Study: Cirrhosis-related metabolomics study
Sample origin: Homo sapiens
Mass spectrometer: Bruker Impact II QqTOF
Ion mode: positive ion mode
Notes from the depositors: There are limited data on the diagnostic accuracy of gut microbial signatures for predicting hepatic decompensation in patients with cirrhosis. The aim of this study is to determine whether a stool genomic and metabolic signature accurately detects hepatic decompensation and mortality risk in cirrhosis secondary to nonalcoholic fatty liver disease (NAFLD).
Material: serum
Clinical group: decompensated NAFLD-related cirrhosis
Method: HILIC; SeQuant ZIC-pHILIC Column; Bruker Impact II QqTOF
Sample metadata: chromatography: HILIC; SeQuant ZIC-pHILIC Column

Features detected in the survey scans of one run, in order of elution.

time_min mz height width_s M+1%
1.22 492.3255 4.2e4 10 29
1.22 475.2987 1.2e4 10 41
1.22 369.3525 5.6e3 8 33
1.29 344.2264 2.7e3 11 -
1.32 330.2107 2.5e3 11 -
1.36 442.2270 6.8e3 13 26
1.36 327.2321 3.0e3 13 -
1.47 236.0588 5.7e3 8 -
1.53 235.0746 3.0e3 9 -
1.67 633.1573 8.8e3 12 24
1.71 223.0751 3.8e4 15 8
1.71 206.0486 2.8e4 18 10
1.71 428.1166 1.6e4 15 17
1.71 838.1963 5.9e3 12 49
1.71 411.0906 3.4e3 12 21
1.82 680.4812 7.7e4 12 45
1.82 663.4547 2.6e4 12 50
1.87 393.2868 2.6e4 18 29
1.87 587.4246 2.1e4 15 60
1.87 536.3909 1.7e4 18 63
1.87 565.4110 1.6e4 15 61
1.87 514.3767 1.3e4 18 58
1.87 485.3559 1.1e4 15 57
1.87 543.3969 8.9e3 15 63
1.87 645.4646 8.4e3 18 59
1.87 572.4201 7.8e3 12 48
1.87 492.3644 7.3e3 12 54
1.87 463.3439 7.1e3 15 -
1.87 376.2607 6.9e3 15 -
1.87 521.3851 5.5e3 9 -
1.87 470.3526 4.7e3 12 -
1.87 499.3713 4.0e3 12 -
1.87 113.0603 2.9e3 21 -
1.87 264.0908 2.9e3 9 -
1.92 631.4505 2.7e4 15 65
1.92 602.4295 2.7e4 18 66
1.92 573.4090 2.4e4 18 50
1.92 624.4431 2.4e4 18 69
1.92 704.4983 2.4e4 18 60
1.92 580.4167 2.3e4 18 62
